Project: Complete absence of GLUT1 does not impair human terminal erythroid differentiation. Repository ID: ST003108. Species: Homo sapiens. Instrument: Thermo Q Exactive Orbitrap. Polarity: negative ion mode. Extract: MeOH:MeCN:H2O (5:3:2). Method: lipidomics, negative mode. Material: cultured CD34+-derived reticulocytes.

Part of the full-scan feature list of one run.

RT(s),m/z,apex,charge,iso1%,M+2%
133,150.0080,3.0e4,-,-,-
133,714.3591,2.5e4,-,-,-
133,167.0368,2.5e4,-,-,-
133,151.0053,1.7e4,-,-,-
133,817.1568,1.5e4,-,-,-
133,135.8935,1.2e4,-,-,-
134,683.3227,5.2e4,-,-,-
134,664.3471,2.6e4,-,-,-
134,323.2592,2.1e4,-,-,-
134,401.1638,2.0e4,-,-,-
134,1176.1807,1.5e4,1,103,-
135,307.1949,8.7e4,-,-,-
135,291.1965,6.8e4,-,-,-
135,639.2637,2.4e4,-,-,-
135,420.1791,2.1e4,-,-,-
135,235.9686,2.1e4,-,-,-
135,243.1239,1.3e4,-,-,-
135,585.2562,2.3e4,-,-,-
135,313.2749,2.1e4,-,-,-
135,1159.1666,1.4e4,-,-,-
136,559.3042,1.4e5,1,27,-
136,522.2835,5.9e4,-,-,-
136,409.2362,5.8e4,-,-,-
136,582.2801,5.5e4,-,-,-
136,267.2330,5.5e4,-,-,-
136,380.1478,3.8e4,-,-,-
136,652.3474,3.4e4,-,-,-
136,421.2030,2.9e4,-,-,-
136,424.1775,2.8e4,-,-,-
136,202.0288,2.6e4,-,-,-
136,136.0564,2.4e4,-,-,-
136,528.3090,2.1e4,-,-,-
136,437.2080,1.6e4,-,-,-
136,1117.2122,1.5e4,-,-,-
136,437.3268,1.3e4,-,-,-
136,202.1079,1.0e4,-,-,-
136,504.3093,1.2e5,1,32,-
136,469.2839,9.6e4,-,-,-
136,536.3357,7.5e4,1,31,-
136,513.3098,5.4e4,-,-,-
136,606.3415,5.1e4,-,-,-
136,429.2857,4.4e4,-,-,-
136,285.2435,4.3e4,-,-,-
136,340.1159,3.7e4,-,-,-
136,808.4260,3.0e4,-,-,-
136,981.4872,3.0e4,-,-,-
136,620.3211,2.9e4,-,-,-
136,557.3349,2.9e4,-,-,-
136,581.3211,2.8e4,-,-,-
136,355.2856,2.7e4,-,-,-
136,660.3501,2.5e4,-,-,-
136,396.1426,2.2e4,-,-,-
136,245.9030,1.6e4,-,-,-
136,170.8323,1.6e4,-,-,-
137,537.3223,7.3e4,-,-,-
137,925.4625,7.1e4,1,57,-
137,445.2958,5.6e4,-,-,-
137,417.2109,4.9e4,-,-,-
137,766.4028,4.1e4,-,-,-
137,450.2984,3.5e4,-,-,-
137,448.2737,3.3e4,-,-,-
137,462.2274,2.7e4,-,-,-
137,356.1118,2.4e4,-,-,-
137,449.3274,1.6e4,-,-,-
137,552.2734,1.3e5,1,32,-
137,572.3372,9.6e4,1,33,-
137,319.2312,5.3e4,-,-,-
137,465.3219,4.3e4,-,-,-
137,600.3185,3.0e4,-,-,-
137,806.4102,2.4e4,-,-,-
137,267.0656,1.2e4,-,-,-
137,597.3434,8.0e4,1,41,-
137,321.2199,5.8e4,-,-,-
137,585.3051,5.2e4,1,25,-
137,297.1861,4.5e4,-,-,-
137,650.4041,3.5e4,-,-,-
137,822.4410,3.2e4,-,-,-
138,433.2383,1.7e5,1,32,-
138,313.2385,7.4e4,1,24,-
138,568.9820,7.4e4,-,-,-
138,305.2486,6.9e4,-,-,-
138,481.2386,6.2e4,1,39,-
138,726.4211,2.7e4,-,-,-
138,411.2903,2.7e4,-,-,-
138,547.3046,2.0e4,-,-,-
138,203.9994,1.5e4,-,-,-
138,1093.6139,1.4e5,1,61,29
138,458.3488,1.3e5,1,27,-
138,535.3044,7.8e4,1,32,-
138,766.4147,4.8e4,-,-,-
138,629.0031,4.2e4,-,-,-
138,404.2571,4.1e4,-,-,-
138,666.3631,3.8e4,-,-,-
138,255.2276,3.6e4,-,-,-
138,790.4156,3.3e4,-,-,-
138,266.1034,3.2e4,-,-,-
138,953.4928,2.5e4,-,-,-
138,581.2875,2.3e4,-,-,-
138,257.1395,1.6e4,-,-,-
138,255.2188,1.6e4,-,-,-
138,185.0924,1.4e4,-,-,-
138,255.2221,1.3e4,-,-,-
138,1176.1803,1.3e4,-,-,-
138,197.0813,1.2e4,-,-,-
139,635.3361,1.3e5,1,37,25
139,275.2380,1.0e5,-,-,-
139,525.3396,9.2e4,-,-,-
139,759.3422,9.0e4,1,52,-
139,339.2904,7.6e4,-,-,-
139,629.3694,5.0e4,-,-,-
139,743.3806,3.9e4,1,59,-
139,435.2518,3.0e4,-,-,-
139,692.4138,3.0e4,-,-,-
139,724.4046,2.5e4,-,-,-
139,628.3618,2.4e4,-,-,-
139,257.1504,1.8e4,-,-,-
139,214.1444,1.6e4,-,-,-
139,239.1398,1.3e4,-,-,-
139,167.0897,1.3e4,-,-,-
139,876.1469,1.2e4,-,-,-
140,351.2213,4.4e4,-,-,-
140,734.3889,4.1e4,1,49,-
140,180.1021,2.9e4,-,-,-
140,752.3994,1.6e4,-,-,-
140,664.4200,1.6e5,1,34,-
140,696.3741,9.4e4,1,36,-
140,740.4359,8.9e4,-,-,-
140,720.4455,4.2e4,-,-,-
140,712.3683,3.7e4,-,-,-
140,393.2615,3.0e4,-,-,-
140,422.2680,2.3e4,-,-,-
140,889.5647,2.2e4,-,-,-
140,179.0704,1.8e4,-,-,-
141,386.3278,8.3e4,-,-,-
141,447.3118,5.8e4,-,-,-
141,708.4097,5.1e4,-,-,-
141,237.1130,1.7e4,-,-,-
141,457.3652,6.2e4,-,-,-
141,755.4379,5.2e4,-,-,-
141,726.3841,4.3e4,-,-,-
141,694.3577,3.6e4,-,-,-
141,249.1858,2.0e4,-,-,-
141,444.4058,8.8e4,-,-,-
141,251.2015,5.9e4,-,-,-
141,661.3468,2.7e4,-,-,-
141,682.3571,1.9e4,-,-,-
141,267.0658,1.4e4,-,-,-
142,710.3892,1.6e5,1,40,-
142,678.3627,1.1e5,1,34,-
142,484.3642,8.1e4,-,-,-
142,731.3085,3.8e4,-,-,-
142,409.2361,3.7e4,-,-,-
142,686.3512,2.9e4,-,-,-
142,1119.6298,1.7e4,-,-,-
143,540.3306,1.5e5,1,23,-
143,669.4016,1.2e5,1,51,-
143,392.2573,1.1e5,-,-,-
143,640.2652,1.1e5,-,-,-
143,638.3686,8.0e4,-,-,-
143,1049.6790,7.7e4,-,-,-
143,481.2987,7.3e4,-,-,-
143,530.3025,7.2e4,-,-,-
143,622.3722,7.2e4,-,-,-
143,353.2159,4.8e4,-,-,-
143,1077.6196,2.7e4,-,-,-
143,241.1443,1.8e4,-,-,-
143,288.9955,1.4e4,-,-,-
143,736.4420,9.7e4,1,57,-
143,301.1661,7.9e4,-,-,-
143,847.3943,7.3e4,1,76,-
143,771.4444,6.0e4,-,-,-
143,732.3970,5.3e4,-,-,-
143,369.3011,4.9e4,-,-,-
143,723.3895,2.7e4,-,-,-
143,648.3879,2.7e4,-,-,-
143,694.3937,2.6e4,-,-,-
143,626.3313,2.5e4,-,-,-
143,523.3045,1.5e4,-,-,-
143,745.1398,1.4e4,-,-,-
143,608.3209,1.7e5,1,34,-
143,610.3365,9.2e4,-,-,-
143,803.4375,5.1e4,-,-,-
143,270.2519,4.5e4,-,-,-
143,1220.6683,4.5e4,1,73,-
143,738.4215,2.8e4,-,-,-
143,736.4058,2.0e4,-,-,-
143,704.3775,1.9e4,-,-,-
143,277.1446,1.5e4,-,-,-
144,681.3244,1.2e5,-,-,-
144,568.3259,1.1e5,-,-,-
144,561.3200,6.1e4,1,33,-
144,697.3567,5.6e4,-,-,-
144,536.2990,5.2e4,-,-,-
144,712.4417,4.8e4,-,-,-
144,668.3782,4.3e4,-,-,-
144,546.2810,3.8e4,-,-,-
144,644.3175,3.6e4,-,-,-
144,479.3369,3.2e4,-,-,-
144,585.3637,2.6e4,-,-,-
144,311.2592,2.5e4,-,-,-
144,748.4405,2.4e4,-,-,-
144,782.4821,2.3e4,-,-,-
144,154.0499,2.0e4,-,-,-
144,238.9125,2.0e4,-,-,-
144,201.8584,1.8e4,-,-,-
144,150.0549,1.6e4,-,-,-
144,167.0704,1.3e4,-,-,-
145,358.2389,9.4e4,-,-,-
145,706.3932,3.3e4,-,-,-
145,596.3578,2.8e4,-,-,-
145,710.4609,2.4e4,-,-,-
145,632.3571,2.2e4,-,-,-
145,380.2480,2.2e4,-,-,-
145,875.1457,2.2e4,-,-,-
145,560.2981,2.0e4,-,-,-
145,288.1817,1.7e4,-,-,-
145,682.3941,1.5e5,1,44,-
145,309.2050,5.2e4,-,-,-
145,680.3790,5.0e4,-,-,-
145,780.4674,3.9e4,-,-,-
145,347.2592,3.9e4,-,-,-
146,726.4570,1.4e5,1,46,-
146,489.2601,1.2e5,-,-,-
146,737.4239,7.6e4,-,-,-
146,718.3942,5.8e4,1,47,-
146,341.2697,2.1e4,-,-,-
146,215.1284,1.9e4,-,-,-
146,464.3144,1.7e5,1,26,-
146,696.4097,1.4e5,-,-,-
146,610.3729,1.3e5,-,-,-
146,630.3779,1.1e5,1,39,-
146,443.3018,4.1e4,-,-,-
146,620.3564,3.6e4,-,-,-
146,764.4717,2.6e4,-,-,-
146,156.0655,1.4e4,-,-,-
147,608.3574,1.5e5,1,29,-
147,419.2805,1.0e5,1,26,-
147,648.3523,9.7e4,1,43,-
147,662.3671,7.2e4,1,39,-
147,478.3901,5.7e4,-,-,-
147,680.4141,5.5e4,-,-,-
147,221.1542,5.5e4,-,-,-
147,696.4452,4.0e4,-,-,-
147,530.2888,2.7e4,-,-,-
148,664.3473,7.6e4,-,-,-
148,510.3566,7.1e4,-,-,-
148,694.3943,4.2e4,-,-,-
148,236.1050,3.8e4,-,-,-
148,725.3880,3.6e4,-,-,-
148,480.2986,3.5e4,-,-,-
148,550.3508,3.5e4,-,-,-
148,666.3983,2.9e4,-,-,-
148,771.4443,2.6e4,-,-,-
148,224.0314,2.3e4,-,-,-
148,225.9262,1.8e4,-,-,-
148,543.2384,1.8e5,1,34,-
148,495.1828,1.7e5,1,34,-
148,519.2272,1.3e5,-,-,-
148,619.1890,1.2e5,-,-,-
148,576.3309,1.1e5,1,32,-
148,714.4704,1.0e5,1,44,-
148,664.4196,9.9e4,1,41,-
148,651.4745,6.6e4,-,-,-
148,811.4574,5.6e4,-,-,-
148,710.4253,5.6e4,-,-,-
148,537.3204,4.1e4,-,-,-
148,241.0563,3.4e4,-,-,-
148,764.4352,2.7e4,-,-,-
148,236.1404,1.8e4,-,-,-
148,306.0766,1.8e4,-,-,-
149,831.3999,1.6e5,1,58,-
149,437.2674,1.6e5,1,23,-
149,624.3887,1.1e5,-,-,-
149,466.3298,9.4e4,-,-,-
149,755.4495,8.9e4,1,61,-
149,347.1537,5.5e4,-,-,-
149,585.3419,5.5e4,-,-,-
149,707.3940,5.3e4,-,-,-
149,493.3536,4.7e4,-,-,-
149,836.4801,4.6e4,-,-,-
149,325.2749,2.9e4,-,-,-
149,674.3674,2.7e4,-,-,-
149,752.4711,2.3e4,-,-,-
149,882.5714,2.0e4,-,-,-
149,179.0705,1.7e4,-,-,-
149,425.3274,1.5e4,-,-,-
149,447.0641,1.5e5,1,36,24
149,578.3468,1.5e5,1,32,-
149,494.3252,1.1e5,1,24,-
149,664.3834,1.0e5,1,35,-
149,225.0070,7.9e4,-,-,-
149,566.3470,7.6e4,-,-,-
149,822.5507,4.4e4,1,47,-
149,673.3957,4.2e4,-,-,-
149,509.3277,3.7e4,-,-,-
149,717.5194,3.2e4,-,-,-
149,150.0008,1.5e4,-,-,-
150,457.3173,1.4e5,1,25,-
150,564.3673,8.6e4,-,-,-
150,694.4303,8.1e4,1,37,-
150,327.2541,7.5e4,-,-,-
150,383.3167,4.3e4,-,-,-
150,146.8623,4.0e4,-,-,-
150,622.3726,3.8e4,-,-,-
150,720.4092,2.3e4,-,-,-
150,648.3885,2.1e4,-,-,-
150,778.4509,2.1e4,-,-,-
150,225.1492,1.8e4,-,-,-
150,221.0815,1.7e4,-,-,-
150,419.2568,1.2e5,-,-,-
150,406.2728,7.7e4,-,-,-
150,534.3204,3.9e4,-,-,-
150,766.4875,3.6e4,-,-,-
150,746.4249,2.9e4,-,-,-
150,892.5189,2.3e4,-,-,-
150,627.3539,2.1e4,-,-,-
150,906.4996,1.9e4,-,-,-
150,211.9461,1.8e4,-,-,-
150,704.4496,1.7e4,-,-,-
150,127.0500,1.7e4,-,-,-
151,481.2995,7.8e4,1,33,-
151,306.1348,7.2e4,-,-,-
151,790.4512,4.7e4,-,-,-
151,722.4250,3.6e4,-,-,-
151,688.3831,2.5e4,-,-,-
151,792.4668,1.9e4,-,-,-
151,163.8393,1.5e4,-,-,-
151,543.2966,1.2e5,1,39,-
151,466.2939,9.2e4,-,-,-
151,192.8556,5.5e4,-,-,-
151,501.3660,4.4e4,-,-,-
151,492.3454,4.1e4,-,-,-
151,335.2206,3.9e4,-,-,-
151,700.3834,3.6e4,-,-,-
151,853.5650,3.3e4,-,-,-
151,820.4984,2.5e4,-,-,-
151,131.0701,1.7e4,-,-,-
152,594.3781,1.1e5,1,28,-
152,678.3993,5.8e4,1,42,-
152,690.3991,5.8e4,1,42,-
152,144.8652,5.6e4,-,-,-
152,752.4362,4.9e4,1,63,-
152,327.1817,4.1e4,-,-,-
152,389.2700,3.6e4,-,-,-
152,720.4465,3.6e4,-,-,-
152,173.8815,3.2e4,-,-,-
152,246.8948,1.7e4,-,-,-
152,299.0265,1.5e4,-,-,-
152,795.4617,1.6e5,1,47,-
152,592.3623,1.2e5,1,33,-
152,325.0785,9.2e4,-,-,-
152,504.3098,7.4e4,1,30,-
152,758.4255,4.6e4,-,-,-
152,780.4680,4.6e4,-,-,-
152,719.5131,4.2e4,-,-,-
152,524.3720,4.0e4,-,-,-
152,896.5420,2.1e4,-,-,-
152,923.5714,1.7e4,-,-,-
152,138.0184,1.7e4,-,-,-
152,760.4400,1.6e4,-,-,-
152,669.4015,1.5e5,1,45,-
152,477.2650,1.3e5,-,-,-
152,732.3968,1.1e5,1,52,-
152,325.2861,1.1e5,-,-,-
152,537.3585,4.5e4,-,-,-
152,704.4148,4.3e4,-,-,-
152,463.2852,4.1e4,-,-,-
152,442.3902,3.9e4,-,-,-
152,724.4768,3.6e4,-,-,-
152,651.3891,2.6e4,-,-,-
152,415.3219,2.1e4,-,-,-
152,930.5718,1.8e4,-,-,-
153,388.2818,9.0e4,-,-,-
153,652.3830,4.8e4,-,-,-
153,426.3590,3.9e4,-,-,-
153,736.4406,3.6e4,-,-,-
153,953.5611,3.2e4,-,-,-
153,794.4845,3.2e4,-,-,-
153,890.5051,3.2e4,-,-,-
153,507.3687,2.9e4,-,-,-
153,796.4987,2.4e4,-,-,-
153,143.9902,1.8e4,-,-,-
153,257.1395,1.8e4,-,-,-
153,524.3512,1.5e5,-,-,-
153,836.5665,1.4e5,1,54,-
153,365.2185,5.9e4,-,-,-
153,221.1543,5.4e4,-,-,-
153,323.2204,4.7e4,-,-,-
153,471.3326,4.0e4,-,-,-
153,922.5664,4.0e4,-,-,-
153,341.3061,3.9e4,-,-,-
153,220.1463,3.3e4,-,-,-
153,258.9007,3.3e4,-,-,-
153,218.8759,3.1e4,-,-,-
153,702.3999,3.1e4,-,-,-
153,201.8584,2.1e4,-,-,-
153,165.8364,1.8e4,-,-,-
154,399.3226,8.8e4,-,-,-
154,562.3524,8.5e4,-,-,-
154,669.3619,8.2e4,-,-,-
